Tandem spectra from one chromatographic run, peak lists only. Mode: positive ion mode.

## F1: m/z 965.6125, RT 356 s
149.8324  30
161.0995  33
169.1319  33
170.0780  29
282.9206  35
283.2321  32
284.1351  29
300.8258  29
301.2110  31
305.1073  83
306.1097  61
311.0446  32
311.1122  84
317.9803  33
325.1078  351
326.1086  96
327.1095  31
348.1579  82
349.1560  30
359.0852  45
366.1692  865
367.1740  157
368.1741  64
388.9442  32
397.1740  43
407.1814  37
412.3948  36
419.1559  32
450.2144  30
451.2218  1000
452.2262  233
453.2264  104
455.4406  32
537.4003  52
732.3666  32
785.6495  32

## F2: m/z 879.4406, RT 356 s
107.9693  165
164.1171  186
179.8333  212
197.9754  165
216.2626  144
246.9094  254
292.8416  136
305.0943  191
306.1185  275
311.1149  479
312.1232  335
315.3877  220
325.1061  449
326.0995  136
343.1320  169
348.1546  174
360.9431  157
361.1473  148
365.1145  144
366.1154  182
366.1689  704
367.1763  280
373.1752  161
426.1444  144
439.1680  186
451.0889  229
451.2231  1000
474.9065  140
490.8474  144
508.7559  144
517.8553  161
538.3932  136
598.9346  174
689.1068  157
713.0413  144
879.4298  178

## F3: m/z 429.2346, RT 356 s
103.9864  90
125.0030  81
144.0878  101
154.0767  58
171.0866  116
171.8867  86
173.0682  58
177.0047  68
179.0708  84
183.0800  62
187.0765  60
188.1478  73
197.0986  71
201.0562  240
202.0602  114
211.1140  90
214.0992  69
215.0030  81
215.0701  81
215.1139  86
221.0627  83
229.1225  208
230.0626  103
235.8952  88
242.0857  83
256.7824  73
257.1176  1000
258.1241  306
259.1095  73
286.1301  75
287.1280  73
309.2816  64
311.3044  84
331.1460  83
331.2221  71
346.1433  109

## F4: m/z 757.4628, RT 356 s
96.9219  109
127.0766  93
213.1044  102
215.1051  77
226.9573  107
247.1784  74
259.1059  86
282.9809  77
287.1443  77
298.9458  91
300.7586  91
325.0535  88
327.8368  67
366.1725  65
400.8328  77
407.0408  81
407.1734  91
408.2021  77
419.2211  77
429.0500  116
442.1218  79
451.2268  86
479.2362  74
537.3964  97
552.7599  70
567.1096  70
601.3920  63
617.3740  60
622.7959  84
631.1532  70
631.3432  114
663.0571  63
678.5416  65
731.5912  58
755.7100  65
757.4700  1000

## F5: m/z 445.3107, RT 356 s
135.0066  98
155.8531  76
174.9427  90
217.7461  54
226.2327  63
230.0898  85
231.2324  81
240.0061  51
250.8845  68
256.1067  73
257.1090  488
258.1109  83
260.0009  81
267.1059  132
275.1146  368
275.9143  102
287.9881  83
302.1582  66
320.8580  59
331.0663  93
338.8724  102
365.0232  61
365.0879  68
365.1563  76
382.1989  73
386.1272  102
399.2245  98
404.1415  1000
404.1949  83
404.2949  85
405.1438  63
405.4924  24
407.4586  27
415.4236  71
445.3171  163

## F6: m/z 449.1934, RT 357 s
108.0769  23
115.0790  25
146.0257  49
147.0197  23
147.0800  22
163.1344  30
203.8175  23
217.0917  24
225.0486  25
242.0834  79
250.0484  36
254.2310  26
254.2881  22
255.0863  24
256.1024  244
257.1090  795
258.1117  215
275.1199  334
276.1232  112
277.1356  26
284.1070  47
284.1305  32
285.1075  35
305.1150  25
311.1208  31
312.6966  24
325.1129  26
343.9436  23
351.9626  26
366.1744  41
397.3062  23
403.0234  23
404.1395  1000
404.3510  30
405.1435  384
406.1446  57

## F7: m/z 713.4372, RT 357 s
134.9604  87
139.0775  78
140.0857  65
170.0884  67
207.0352  64
243.1242  83
252.0808  69
256.0972  74
269.2113  57
271.1677  56
276.1524  65
311.1289  64
371.1518  74
375.1926  51
427.1229  56
435.2063  70
435.2354  64
439.8064  80
441.4399  57
463.2456  69
471.1629  52
473.1819  65
509.0927  52
537.3661  52
539.4027  54
574.0363  59
574.0745  59
588.8027  54
609.1431  62
621.7534  52
648.6228  59
651.1953  83
653.6354  52
655.5296  57
692.9208  57
713.4470  1000

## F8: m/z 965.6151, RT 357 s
172.0303  229
281.8370  260
325.1096  473
327.0984  305
359.2059  244
366.1602  1000
367.2730  351
371.1671  397
398.4336  260
407.1833  328
429.1573  374
439.1680  298
448.0717  366
448.8598  237
450.3242  183
451.2150  687
452.2238  183
453.2080  359
505.1038  344
524.1154  244
526.7888  221
531.3301  252
539.4027  290
562.1675  214
578.6711  374
605.2051  305
614.2526  237
624.1874  244
659.8323  237
742.0396  305
755.9727  221
763.0868  252
837.3096  260
874.6321  198
899.4744  206
963.5126  214

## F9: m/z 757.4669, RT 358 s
113.0617  379
137.0494  398
140.0056  476
152.0183  252
180.9159  243
244.1276  447
259.0903  320
299.0698  311
302.2309  330
319.0922  262
326.1201  262
358.0262  262
371.1645  359
407.1975  447
466.0138  388
472.1875  233
479.8464  262
487.2603  117
492.0961  252
493.7177  126
503.8879  165
504.8221  359
510.2609  379
530.8256  252
537.7122  291
538.3909  311
575.8403  281
591.3748  194
645.4738  184
669.4169  340
670.4214  252
713.1370  252
738.2655  330
743.4390  155
755.9289  136
757.4688  1000

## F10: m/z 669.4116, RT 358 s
111.0434  48
127.0452  62
134.9997  38
149.9518  36
155.0690  70
170.9773  58
184.1183  62
214.1138  36
215.0935  50
220.1345  42
232.0866  44
243.1160  46
244.1214  52
259.1095  47
265.1772  59
271.1544  47
273.7038  42
274.1419  64
283.2656  66
303.1415  64
325.0643  73
330.9288  40
331.1859  35
364.8255  70
371.1518  47
389.2780  50
435.2769  73
461.1287  42
487.2647  43
489.4022  39
492.1844  60
508.3744  44
520.0952  40
537.4018  138
538.4153  46
669.4209  1000

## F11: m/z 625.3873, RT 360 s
111.0413  88
134.9997  85
183.1097  100
184.0995  138
188.0605  117
199.0972  100
200.0926  114
215.0818  85
220.9474  79
232.0958  202
302.6775  103
320.8474  144
322.9077  106
334.8361  141
335.0802  106
375.2005  106
391.1920  152
396.9017  117
411.1632  129
425.8160  106
435.8627  94
449.2649  85
454.0784  138
455.1223  164
479.0186  94
497.6794  120
501.7949  88
513.1109  100
514.8210  111
536.2734  97
537.3989  94
538.3908  144
554.3101  103
622.4198  106
623.4271  88
625.3929  1000

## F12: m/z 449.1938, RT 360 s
222.9488  209
230.1024  705
230.8815  505
256.1068  495
257.1106  486
257.1312  495
258.1110  305
275.1248  400
286.0124  276
287.9874  448
337.3391  609
366.1726  324
369.1531  248
378.3219  409
383.1647  295
384.1588  295
385.2245  352
388.1990  276
400.1128  257
400.9166  238
403.1714  343
404.1432  1000
404.2751  400
405.1688  571
419.1683  305
419.2050  371
424.7242  238
447.2970  229

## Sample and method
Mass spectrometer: maXis
Run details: material: natural product library compound MLS001160036; run type: standard; method: Bruker maXis qTOF, positive ESI, C18 reversed phase LC-MS/MS
Dataset: NIH Natural Products Library
